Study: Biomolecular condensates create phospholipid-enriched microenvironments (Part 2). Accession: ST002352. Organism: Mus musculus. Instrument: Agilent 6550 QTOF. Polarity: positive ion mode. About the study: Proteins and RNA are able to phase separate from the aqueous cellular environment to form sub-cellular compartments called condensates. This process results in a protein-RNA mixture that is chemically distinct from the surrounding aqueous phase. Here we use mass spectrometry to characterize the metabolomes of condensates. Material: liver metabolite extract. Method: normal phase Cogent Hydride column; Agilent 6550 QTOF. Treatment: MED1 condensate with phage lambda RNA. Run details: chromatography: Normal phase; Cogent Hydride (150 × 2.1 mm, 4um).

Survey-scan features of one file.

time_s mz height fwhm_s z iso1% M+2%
41 125.1 2.6e4 38 - - -
41 265.2 1.9e4 10 - - -
41 173.1 1.8e4 41 - - -
41 426.4 1.4e4 42 - - -
41 467.4 1.2e4 9 - - -
41 244.1 1.2e4 18 - - -
41 454.4 1.0e4 15 - - -
41 289.2 9.1e3 10 - - -
41 247.2 7.9e3 11 - - -
41 113.1 7.6e3 10 - - -
42 388.3 2.8e4 9 - - -
42 202.1 2.1e4 18 - - -
42 159.1 1.5e4 41 - - -
42 427.4 1.4e4 9 - - -
42 187.1 1.3e4 38 - - -
42 214.2 1.1e4 8 - - -
42 353.3 1.0e4 10 - - -
42 331.1 1.0e4 16 - - -
42 259.1 9.6e3 15 - - -
42 393.1 9.1e3 14 - - -
42 263.2 8.6e3 10 - - -
42 114.1 8.5e3 17 - - -
42 596.0 8.3e3 7 - - -
43 418.1 2.5e4 17 - - -
43 137.1 2.0e4 14 - - -
43 174.1 1.9e4 41 - - -
43 444.3 1.4e4 37 - - -
43 567.0 1.3e4 12 - - -
43 221.1 1.0e4 15 - - -
43 212.1 9.7e3 18 - - -
43 365.3 9.6e3 10 - - -
43 230.1 8.9e3 9 - - -
44 156.1 2.3e4 40 - - -
44 295.2 2.0e4 20 - - -
44 185.2 2.0e4 43 - - -
44 413.4 1.6e4 13 - - -
44 243.1 1.6e4 28 - - -
44 155.1 1.6e4 7 - - -
44 269.2 1.5e4 16 - - -
44 151.1 1.3e4 7 - - -
44 231.2 1.1e4 10 - - -
44 261.1 8.3e3 14 - - -
45 286.2 3.2e4 14 - - -
45 200.1 2.0e4 42 - - -
45 245.2 1.7e4 43 - - -
45 139.1 1.5e4 14 - - -
45 697.3 1.4e4 15 - - -
45 141.1 1.3e4 14 - - -
45 334.2 1.1e4 20 - - -
45 580.1 1.1e4 14 - - -
45 319.2 8.1e3 14 - - -
46 371.1 2.2e4 17 - - -
46 279.2 1.9e4 39 - - -
46 151.1 1.3e4 44 - - -
46 467.4 1.3e4 20 - - -
46 114.1 1.2e4 28 - - -
46 135.1 1.2e4 16 - - -
46 358.3 8.9e3 14 - - -
47 228.2 1.6e4 14 - - -
47 427.4 1.5e4 7 - - -
47 142.1 1.2e4 42 - - -
47 309.2 1.2e4 41 - - -
47 344.3 1.1e4 15 - - -
47 254.2 9.6e3 36 - - -
47 368.4 7.9e3 7 - - -
48 286.2 1.5e4 22 - - -
48 333.1 1.2e4 15 - - -
48 238.1 1.1e4 21 - - -
49 332.2 3.0e4 10 - - -
49 259.2 2.7e4 42 - - -
49 189.1 2.6e4 16 - - -
49 270.2 2.5e4 29 - - -
49 251.2 2.4e4 19 - - -
49 216.1 2.3e4 42 - - -
49 930.2 1.9e4 18 - - -
49 207.1 1.3e4 19 - - -
49 147.1 1.1e4 42 - - -
49 396.4 7.6e3 8 - - -
50 225.2 3.0e4 20 1 26 -
50 296.1 1.7e4 41 - - -
50 298.2 1.6e4 18 - - -
50 216.1 1.4e4 21 - - -
50 234.1 1.0e4 34 - - -
50 481.5 1.0e4 22 - - -
51 388.3 2.9e4 9 - - -
51 151.1 1.4e4 4 - - -
51 221.2 1.1e4 11 - - -
51 327.1 8.4e3 19 - - -
51 211.2 7.6e3 6 - - -
52 348.2 1.2e4 17 - - -
52 454.4 1.1e4 4 - - -
53 416.2 3.0e4 42 - - -
53 335.1 3.0e4 21 1 36 -
53 295.2 2.3e4 26 - - -
53 350.3 1.2e4 38 - - -
53 382.3 1.0e4 42 - - -
53 479.5 7.4e3 5 - - -
54 674.3 2.9e4 10 1 69 -
54 247.1 2.6e4 32 - - -
54 427.4 1.8e4 8 - - -
